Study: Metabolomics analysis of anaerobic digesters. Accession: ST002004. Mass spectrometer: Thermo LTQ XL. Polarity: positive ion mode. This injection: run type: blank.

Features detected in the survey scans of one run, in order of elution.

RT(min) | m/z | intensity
7.05 | 212.118 | 6.1e3
7.05 | 167.110 | 4.6e3
7.07 | 286.119 | 2.2e4
7.07 | 288.253 | 1.1e4
7.07 | 290.232 | 6.3e3
7.08 | 56.049 | 7.0e3
7.08 | 83.060 | 6.4e3
7.08 | 67.029 | 4.6e3
7.10 | 118.086 | 9.6e4
7.10 | 204.141 | 6.2e3
7.11 | 123.091 | 3.8e5
7.11 | 64.015 | 2.4e5
7.11 | 394.351 | 7.1e3
7.13 | 146.099 | 9.6e3
7.13 | 105.042 | 8.3e3
7.14 | 289.113 | 6.8e3
7.14 | 95.060 | 6.5e3
7.14 | 264.216 | 5.3e3
7.14 | 158.012 | 4.8e3
7.16 | 268.103 | 9.7e3
7.16 | 166.115 | 5.0e3
7.17 | 81.987 | 1.7e4
7.17 | 268.097 | 1.7e4
7.17 | 463.304 | 1.2e4
7.17 | 507.328 | 8.5e3
7.17 | 391.284 | 8.4e3
7.19 | 286.121 | 1.1e4
7.19 | 80.993 | 6.4e3
7.20 | 104.107 | 9.6e3
7.20 | 195.122 | 7.7e3
7.20 | 164.099 | 7.4e3
7.20 | 217.104 | 6.8e3
7.20 | 159.124 | 6.3e3
7.20 | 452.394 | 6.2e3
7.22 | 130.159 | 2.3e5
7.22 | 164.171 | 7.3e3
7.22 | 371.297 | 7.3e3
7.22 | 69.044 | 5.0e3
7.23 | 123.091 | 3.7e5
7.23 | 326.066 | 9.9e3
7.23 | 590.426 | 7.3e3
7.25 | 60.044 | 3.7e5
7.25 | 567.327 | 6.7e3
7.25 | 204.141 | 5.9e3
7.26 | 131.162 | 1.2e4
7.26 | 95.024 | 6.5e3
7.28 | 274.237 | 2.3e4
7.29 | 104.992 | 1.3e4
7.29 | 286.107 | 1.3e4
7.29 | 150.094 | 5.1e3
7.29 | 50.703 | 4.9e3
7.31 | 114.091 | 1.4e4
7.31 | 325.073 | 1.3e4
7.31 | 164.119 | 7.9e3
7.33 | 79.989 | 3.5e5
7.33 | 130.159 | 1.8e5
7.33 | 232.190 | 1.5e4
7.33 | 399.999 | 1.0e4
7.33 | 102.067 | 9.9e3
7.34 | 399.357 | 2.0e4
7.34 | 286.105 | 1.1e4
7.34 | 281.188 | 5.8e3
7.36 | 165.109 | 1.2e5
7.36 | 101.069 | 1.8e4
7.36 | 97.076 | 6.5e3
7.36 | 590.425 | 5.2e3
7.37 | 287.116 | 7.3e4
7.37 | 167.110 | 6.0e3
7.39 | 164.080 | 8.9e3
7.39 | 457.413 | 7.1e3
7.39 | 609.175 | 6.2e3
7.39 | 321.131 | 5.7e3
7.40 | 443.334 | 4.5e3
7.43 | 79.989 | 3.8e5
7.43 | 64.015 | 2.6e5
7.43 | 178.125 | 1.4e4
7.43 | 384.025 | 5.2e3
7.45 | 260.222 | 1.9e4
7.45 | 81.988 | 1.3e4
7.46 | 262.201 | 2.2e4
7.46 | 457.410 | 9.5e3
7.46 | 149.023 | 5.0e3
7.46 | 172.152 | 4.9e3
7.48 | 114.091 | 1.3e4
7.48 | 263.178 | 7.7e3
7.48 | 95.060 | 6.6e3
7.48 | 436.253 | 5.8e3
7.49 | 79.989 | 3.8e5
7.49 | 420.280 | 6.4e3
7.49 | 98.918 | 5.4e3
7.51 | 267.172 | 6.0e3
7.52 | 197.164 | 1.1e4
7.52 | 95.024 | 4.6e3
7.54 | 64.015 | 2.9e5
7.54 | 155.154 | 3.0e4
7.54 | 247.209 | 2.8e4
7.54 | 419.276 | 2.6e4
7.54 | 82.970 | 1.0e4
7.54 | 464.306 | 6.9e3
7.54 | 273.167 | 6.4e3
7.55 | 164.095 | 6.8e3
7.57 | 288.117 | 9.3e3
7.57 | 290.232 | 5.3e3
7.58 | 164.106 | 2.9e4
7.60 | 178.125 | 1.9e4
7.60 | 177.142 | 4.6e3
7.61 | 286.108 | 1.3e4
7.61 | 242.087 | 5.3e3
7.61 | 65.019 | 5.3e3
7.63 | 79.989 | 3.7e5
7.63 | 165.109 | 1.6e5
7.63 | 171.068 | 8.1e3
7.63 | 194.117 | 7.8e3
7.63 | 264.216 | 6.6e3
7.64 | 60.045 | 9.1e3
7.66 | 325.072 | 1.0e4
7.66 | 289.113 | 7.1e3
7.66 | 107.055 | 4.5e3
7.67 | 146.093 | 1.6e4
7.67 | 158.153 | 5.4e3
7.69 | 286.106 | 1.6e4
7.69 | 286.120 | 1.5e4
7.69 | 111.091 | 1.2e4
7.69 | 503.376 | 8.4e3
7.69 | 79.029 | 6.0e3
7.70 | 166.106 | 8.9e4
7.70 | 104.992 | 1.5e4
7.70 | 449.217 | 5.2e3
7.72 | 165.109 | 1.6e5
7.72 | 202.180 | 1.1e4
7.74 | 406.202 | 1.9e4
7.74 | 275.277 | 8.1e3
7.74 | 97.076 | 6.5e3
7.75 | 120.966 | 2.2e4
7.75 | 328.320 | 7.0e3
7.75 | 217.104 | 6.8e3
7.77 | 225.134 | 9.9e3
7.77 | 105.042 | 8.9e3
7.77 | 67.029 | 6.3e3
7.77 | 131.162 | 5.6e3
7.78 | 146.093 | 1.3e4
7.78 | 81.044 | 1.2e4
7.78 | 101.074 | 6.5e3
7.80 | 111.091 | 1.2e4
7.80 | 164.122 | 7.7e3
7.81 | 64.015 | 2.9e5
7.81 | 178.125 | 1.6e4
7.81 | 415.324 | 5.9e3
7.81 | 102.067 | 5.2e3
7.83 | 114.091 | 1.7e4
7.83 | 364.091 | 1.3e4
7.83 | 286.121 | 1.2e4
7.83 | 104.107 | 7.6e3
7.84 | 124.086 | 1.1e4
7.84 | 124.088 | 9.6e3
7.84 | 100.112 | 5.1e3
7.86 | 60.044 | 3.5e5
7.86 | 104.992 | 1.5e4
7.86 | 326.066 | 1.2e4
7.86 | 87.091 | 5.2e3
7.87 | 287.116 | 1.0e5
7.87 | 178.122 | 2.4e4
7.87 | 268.097 | 1.8e4
7.87 | 96.921 | 1.2e4
7.87 | 212.086 | 8.9e3
7.87 | 165.115 | 8.9e3
7.87 | 193.143 | 8.3e3
7.87 | 526.431 | 8.3e3
7.87 | 56.049 | 6.0e3
7.89 | 325.073 | 1.9e4
7.89 | 164.140 | 9.7e3
7.90 | 136.940 | 3.5e4
7.90 | 459.350 | 1.1e4
7.90 | 164.099 | 8.9e3
7.90 | 222.005 | 5.6e3
7.93 | 232.190 | 8.0e3
7.95 | 165.109 | 1.5e5
7.95 | 95.060 | 1.3e4
7.95 | 164.079 | 1.0e4
7.95 | 455.349 | 9.1e3
7.95 | 194.642 | 7.6e3
7.95 | 400.000 | 5.8e3
7.96 | 120.966 | 2.9e4
7.96 | 286.102 | 5.3e3
7.98 | 263.178 | 6.5e3
7.99 | 101.073 | 1.7e4
7.99 | 107.055 | 1.0e4
7.99 | 81.044 | 8.7e3
7.99 | 163.968 | 8.4e3
7.99 | 503.376 | 7.7e3
7.99 | 378.321 | 7.4e3
7.99 | 67.029 | 6.5e3
7.99 | 217.104 | 6.4e3
7.99 | 98.975 | 6.2e3
7.99 | 101.041 | 4.8e3
7.99 | 261.130 | 4.6e3
8.02 | 112.896 | 1.8e4
8.04 | 104.107 | 4.4e3
8.05 | 109.076 | 3.3e4
8.05 | 164.114 | 2.8e4
8.05 | 81.987 | 2.1e4
8.05 | 242.087 | 6.0e3
8.07 | 165.109 | 1.3e5
8.08 | 109.075 | 2.1e4
8.08 | 326.066 | 9.9e3
8.11 | 268.103 | 1.4e4
8.11 | 100.112 | 9.3e3
8.11 | 95.060 | 9.2e3
8.11 | 124.088 | 8.8e3
8.11 | 104.739 | 5.5e3
8.13 | 503.376 | 5.9e3
8.14 | 81.987 | 1.8e4
8.14 | 178.125 | 1.5e4
8.14 | 158.012 | 1.4e4
8.16 | 105.042 | 9.5e3
8.16 | 73.076 | 6.4e3
8.16 | 309.097 | 5.9e3
8.16 | 158.153 | 5.3e3
8.16 | 309.096 | 4.8e3
8.17 | 165.113 | 2.5e5
8.17 | 165.109 | 1.6e5
8.17 | 98.975 | 8.4e3
8.17 | 87.091 | 6.9e3
8.17 | 590.425 | 6.3e3
8.19 | 479.278 | 1.6e4
8.19 | 438.378 | 9.4e3
8.19 | 482.404 | 6.9e3
8.19 | 82.970 | 6.6e3
8.19 | 330.336 | 6.2e3
8.19 | 79.029 | 6.2e3
8.19 | 278.955 | 6.0e3
8.19 | 82.052 | 5.5e3
8.20 | 289.113 | 9.4e3
8.20 | 60.057 | 9.4e3
8.20 | 391.224 | 6.6e3
8.20 | 305.157 | 6.0e3
8.22 | 117.113 | 3.5e4
8.22 | 325.072 | 1.2e4
8.23 | 60.044 | 3.5e5
8.23 | 105.042 | 8.0e3
8.23 | 262.201 | 4.9e3
8.23 | 443.334 | 4.7e3
8.26 | 165.109 | 1.2e5
8.26 | 499.374 | 7.1e3
8.28 | 204.995 | 5.3e3
8.29 | 59.061 | 2.2e4
8.29 | 101.072 | 1.0e4
8.32 | 81.987 | 2.3e4
8.32 | 414.321 | 2.2e4
8.32 | 87.091 | 8.9e3
8.32 | 124.088 | 6.8e3
8.32 | 256.964 | 6.4e3
8.34 | 140.001 | 1.4e5
8.34 | 370.295 | 1.3e4
8.34 | 325.072 | 1.2e4
8.34 | 164.103 | 1.1e4
8.34 | 482.405 | 7.8e3
8.34 | 459.351 | 6.3e3
8.35 | 358.367 | 6.8e3
8.37 | 164.117 | 1.4e4
8.37 | 97.076 | 8.3e3
8.37 | 104.107 | 7.6e3
8.37 | 273.167 | 5.0e3
8.37 | 100.112 | 4.6e3
8.38 | 286.106 | 1.9e4
8.38 | 104.992 | 1.9e4
8.38 | 109.076 | 1.9e4
8.38 | 65.019 | 6.2e3
8.40 | 163.968 | 7.1e3
8.40 | 217.104 | 4.5e3
8.41 | 288.116 | 1.2e4
8.43 | 289.113 | 9.9e3
8.43 | 263.178 | 6.8e3
8.44 | 64.015 | 3.1e5
8.44 | 459.350 | 7.9e3
8.44 | 146.099 | 6.2e3
8.44 | 95.024 | 5.2e3
8.46 | 151.096 | 8.7e3
8.48 | 316.985 | 6.2e3
8.48 | 123.052 | 5.4e3
8.49 | 60.044 | 3.1e5
8.49 | 112.895 | 1.9e4
8.49 | 123.093 | 1.4e4
8.49 | 183.047 | 6.0e3
8.51 | 77.071 | 8.4e3
8.51 | 141.005 | 6.7e3
8.51 | 254.157 | 6.5e3
8.52 | 480.279 | 9.3e3
8.52 | 158.984 | 6.4e3
8.54 | 59.067 | 7.6e3
8.54 | 198.950 | 5.8e3
8.55 | 286.098 | 7.9e3
8.57 | 219.017 | 2.4e4
8.57 | 114.892 | 1.2e4
8.58 | 81.044 | 8.1e3
8.58 | 73.076 | 7.5e3
8.58 | 87.091 | 7.4e3
8.60 | 204.995 | 9.8e3
8.60 | 104.739 | 7.9e3
8.60 | 378.321 | 7.9e3
8.60 | 524.305 | 7.3e3
8.60 | 267.172 | 6.0e3
8.61 | 105.042 | 1.2e4
8.63 | 266.157 | 1.5e4
8.63 | 60.057 | 1.3e4
8.63 | 60.349 | 9.2e3
8.63 | 107.055 | 9.1e3
8.63 | 289.113 | 8.5e3
8.63 | 241.049 | 7.2e3
8.63 | 67.029 | 5.6e3
8.63 | 172.152 | 5.3e3
8.64 | 309.098 | 1.3e4
8.64 | 98.975 | 1.0e4
8.64 | 391.224 | 5.1e3
8.66 | 81.987 | 2.2e4
8.66 | 391.284 | 9.3e3
8.67 | 325.072 | 1.5e4
8.67 | 288.117 | 1.4e4
8.70 | 269.100 | 9.4e3
8.70 | 87.091 | 6.8e3
8.72 | 60.044 | 3.7e5
8.72 | 165.109 | 7.0e4
8.72 | 268.103 | 2.3e4
8.72 | 384.081 | 1.3e4
8.73 | 117.113 | 7.5e4
8.73 | 254.157 | 5.3e3
8.75 | 146.093 | 1.4e4
8.75 | 384.025 | 8.9e3
8.78 | 178.125 | 1.8e4
8.79 | 455.347 | 2.1e4
8.79 | 242.087 | 4.7e3
8.81 | 164.106 | 2.7e4
8.81 | 201.026 | 2.2e4
8.81 | 286.106 | 1.9e4
8.81 | 286.120 | 1.8e4
8.81 | 59.073 | 9.2e3
8.81 | 241.049 | 8.7e3
8.81 | 163.132 | 8.6e3
8.81 | 155.154 | 6.3e3
8.82 | 114.091 | 1.4e4
8.82 | 286.129 | 7.5e3
8.82 | 81.044 | 5.6e3
8.84 | 165.109 | 6.3e4
8.84 | 158.985 | 7.7e3
8.84 | 123.093 | 6.4e3
8.84 | 611.355 | 5.9e3
8.85 | 60.057 | 1.1e4
8.85 | 218.943 | 8.3e3
8.85 | 139.990 | 5.6e3
8.87 | 309.098 | 1.4e4
8.87 | 122.964 | 6.4e3
8.88 | 124.095 | 1.9e4
8.88 | 325.069 | 1.0e4
8.88 | 56.049 | 7.1e3
8.88 | 141.005 | 6.0e3
8.88 | 482.404 | 5.9e3
8.90 | 129.102 | 1.0e4
8.90 | 146.099 | 4.6e3
8.91 | 181.028 | 1.7e5
8.91 | 165.109 | 7.7e4
8.91 | 124.086 | 8.2e3
8.91 | 269.101 | 7.7e3
8.93 | 118.086 | 6.1e4
8.93 | 104.992 | 5.6e4
8.93 | 267.171 | 5.5e3
8.94 | 146.094 | 6.3e3
8.94 | 122.964 | 5.0e3
8.96 | 105.042 | 1.6e4
8.96 | 306.263 | 1.3e4
8.96 | 415.324 | 4.9e3
8.97 | 105.042 | 1.4e4
8.97 | 164.104 | 1.0e4
8.97 | 73.076 | 5.2e3
8.97 | 164.049 | 5.1e3
8.97 | 202.027 | 4.5e3
8.99 | 524.306 | 7.4e3
8.99 | 384.025 | 5.3e3
9.00 | 182.031 | 1.2e4
9.00 | 98.975 | 1.1e4
9.00 | 164.117 | 8.7e3
9.00 | 300.133 | 7.3e3
9.00 | 286.128 | 6.3e3
9.03 | 136.940 | 1.4e5
9.03 | 286.121 | 2.0e4
9.06 | 286.107 | 1.7e4
9.08 | 222.005 | 2.6e4
9.08 | 155.087 | 2.0e4
9.08 | 309.098 | 1.8e4
9.08 | 288.117 | 1.6e4
9.08 | 499.373 | 1.4e4
9.08 | 247.166 | 9.9e3
9.08 | 163.132 | 8.9e3
9.08 | 158.986 | 8.7e3
9.08 | 183.047 | 8.4e3
9.08 | 139.991 | 7.6e3
9.08 | 193.140 | 6.7e3
9.08 | 170.146 | 6.5e3
9.08 | 109.076 | 6.1e3
9.08 | 321.130 | 5.8e3
9.09 | 60.044 | 3.4e5
